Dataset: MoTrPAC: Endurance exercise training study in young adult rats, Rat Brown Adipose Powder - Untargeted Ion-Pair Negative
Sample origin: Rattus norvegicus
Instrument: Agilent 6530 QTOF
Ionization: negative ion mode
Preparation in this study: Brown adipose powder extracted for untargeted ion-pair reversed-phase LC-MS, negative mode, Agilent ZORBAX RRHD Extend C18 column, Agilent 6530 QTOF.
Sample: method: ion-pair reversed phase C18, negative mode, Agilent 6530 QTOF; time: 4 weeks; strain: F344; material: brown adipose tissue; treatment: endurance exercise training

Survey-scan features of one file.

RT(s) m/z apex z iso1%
19 310.204 1.6e4 1 16
53 116.929 1.3e4 - -
60 485.024 1.3e5 - -
60 667.008 3.4e4 - -
60 301.012 3.4e4 - -
62 649.035 1.7e4 - -
62 644.017 1.2e4 - -
63 500.998 9.8e4 - -
63 583.004 8.0e4 1 17
63 658.990 4.4e4 - -
63 567.027 3.9e4 - -
63 682.984 2.1e4 - -
63 936.958 1.9e4 - -
63 659.111 1.8e4 - -
63 758.970 1.7e4 - -
63 502.997 1.6e4 - -
63 938.958 1.2e4 - -
64 674.965 2.5e4 1 34
64 854.952 2.2e4 - -
64 772.946 2.0e4 1 30
64 952.933 1.5e4 1 34
64 856.952 1.3e4 - -
64 1034.940 1.2e4 1 43
65 494.977 4.4e4 1 29
65 396.996 2.7e4 1 29
65 862.974 1.2e4 - -
65 870.927 1.2e4 1 32
65 592.959 1.2e4 - -
66 418.992 1.4e5 - -
66 434.966 1.4e5 - -
66 59.016 6.4e4 - -
66 974.929 4.5e4 - -
66 958.954 3.0e4 1 24
66 1056.935 2.7e4 - -
66 878.947 2.7e4 - -
66 1088.885 2.6e4 - -
66 910.896 2.5e4 - -
66 976.928 2.2e4 - -
66 517.976 1.7e4 - -
66 1008.877 1.7e4 - -
66 893.925 1.6e4 - -
66 1090.885 1.6e4 - -
66 1040.960 1.5e4 - -
66 1138.942 1.4e4 - -
66 877.951 1.4e4 - -
66 1058.936 1.3e4 - -
66 1156.918 1.2e4 - -
69 403.000 7.3e4 1 13
69 582.980 6.1e4 - -
69 305.023 5.2e4 - -
69 223.020 4.0e4 - -
69 485.003 3.9e4 1 17
69 403.121 3.1e4 - -
69 567.006 2.9e4 - -
69 307.102 2.5e4 1 18
69 485.124 1.6e4 - -
69 502.977 1.4e4 - -
70 239.115 2.4e5 1 12
70 225.100 1.2e5 1 11
70 501.219 1.1e5 - -
70 517.193 9.2e4 1 23
70 487.203 5.0e4 - -
70 503.178 4.6e4 - -
70 387.026 3.2e4 - -
70 416.167 1.4e4 - -
71 980.016 1.6e4 1 24
71 154.062 1.2e4 - -
73 220.119 8.5e4 - -
73 146.082 3.8e4 - -
73 104.036 2.6e4 - -
73 179.056 1.8e4 - -
73 131.047 1.4e4 - -
74 145.062 9.8e4 - -
74 285.113 4.1e4 - -
74 306.167 2.4e4 - -
74 316.117 2.0e4 - -
74 402.165 2.0e4 - -
74 696.247 1.8e4 - -
75 410.128 1.3e5 1 15
75 381.110 7.3e4 1 15
75 660.157 7.0e4 1 26
75 785.172 5.0e4 - -
75 910.186 4.9e4 - -
75 535.142 1.7e4 - -
76 499.052 2.1e5 1 13
76 874.096 1.8e5 1 26
76 749.081 1.7e5 1 18
76 624.066 1.3e5 1 16
76 999.110 1.2e5 - -
76 1124.125 9.5e4 - -
76 1001.107 5.6e4 - -
76 1131.194 3.8e4 - -
76 1133.194 1.6e4 - -
76 883.162 1.2e4 - -
77 124.008 5.2e5 1 3
77 249.022 2.9e5 1 7
77 630.121 1.4e5 - -
77 880.151 1.0e5 - -
77 755.135 9.2e4 - -
77 79.958 4.1e4 - -
77 887.214 2.6e4 - -
77 374.037 2.0e4 - -
78 505.106 1.3e5 - -
78 636.175 1.2e5 - -
78 892.259 5.9e4 1 40
78 761.190 4.4e4 - -
78 380.091 3.7e4 - -
78 767.245 2.4e4 1 37
78 638.176 2.1e4 - -
79 511.161 8.1e4 1 22
79 773.299 4.6e4 1 28
79 898.313 3.0e4 1 34
79 904.368 3.0e4 1 47
79 1160.452 2.4e4 - -
79 642.230 1.8e4 - -
79 387.162 1.3e4 - -
80 779.355 2.8e5 1 29
80 1172.562 9.0e4 1 52
80 648.285 7.0e4 1 29
80 654.340 5.9e4 1 28
80 392.201 5.8e4 1 16
80 386.146 5.5e4 - -
80 1178.617 5.1e4 1 52
80 785.409 4.8e4 1 33
80 517.215 4.6e4 1 21
80 261.132 4.1e4 1 12
80 523.271 3.5e4 1 21
80 255.077 2.6e4 1 11
80 910.424 2.0e4 1 40
80 916.478 1.7e4 - -
80 310.126 1.6e4 1 14
81 88.041 1.7e5 1 4
81 130.063 1.5e5 1 6
81 595.317 5.5e4 - -
81 857.456 3.8e4 - -
81 851.401 3.8e4 1 38
81 367.106 3.1e4 1 14
81 464.248 2.1e4 - -
81 589.262 1.6e4 - -
81 988.525 1.4e4 - -
81 726.386 1.4e4 - -
82 333.179 1.3e4 - -
83 228.082 2.7e4 - -
83 125.018 1.9e4 - -
83 283.114 1.4e4 - -
84 255.111 6.3e4 1 12
84 173.094 2.6e4 - -
85 140.013 3.4e4 - -
85 242.080 1.7e4 - -
86 980.017 2.0e5 1 22
86 116.072 4.6e4 1 5
86 982.992 2.6e4 1 27
86 78.960 1.3e4 - -
86 1037.930 1.2e4 - -
87 239.115 1.3e4 1 16
104 111.020 1.4e4 1 7
109 148.044 2.7e4 1 7
109 306.033 1.9e4 1 15
109 375.134 1.5e4 1 18
109 388.036 1.4e4 1 17
109 319.077 1.3e4 1 16
110 226.083 2.3e4 1 12
110 230.047 1.7e4 1 13
118 141.017 1.9e4 - -
122 374.993 1.1e4 - -
123 217.003 3.8e4 1 8
123 299.006 2.0e4 - -
123 463.013 1.3e4 - -
123 398.982 1.2e4 1 19
124 381.009 1.8e4 - -
132 383.124 1.4e4 - -
132 409.129 1.1e4 1 25
133 180.066 5.2e4 1 11
133 283.164 2.7e4 - -
133 333.143 2.6e4 1 22
133 480.202 1.2e4 1 26
137 151.026 3.2e4 1 9
140 370.080 1.8e4 - -
142 288.077 2.5e4 1 13
142 130.944 1.9e4 - -
143 212.091 2.5e4 - -
143 512.227 1.9e4 1 24
143 518.246 1.6e4 1 26
143 396.139 1.2e4 - -
143 380.177 1.2e4 1 14
144 243.062 7.4e4 1 12
144 283.164 7.3e4 1 15
144 374.157 6.4e4 1 21
144 130.088 5.2e4 1 7
144 436.242 3.4e4 1 18
144 430.223 2.9e4 1 20
144 359.150 2.8e4 1 19
144 289.184 2.7e4 1 10
144 365.168 2.3e4 1 17
144 589.319 1.7e4 1 27
144 583.300 1.7e4 1 29
144 448.195 1.5e4 1 24
144 377.123 1.4e4 1 28
144 442.261 1.2e4 1 19
145 116.929 1.2e5 - -
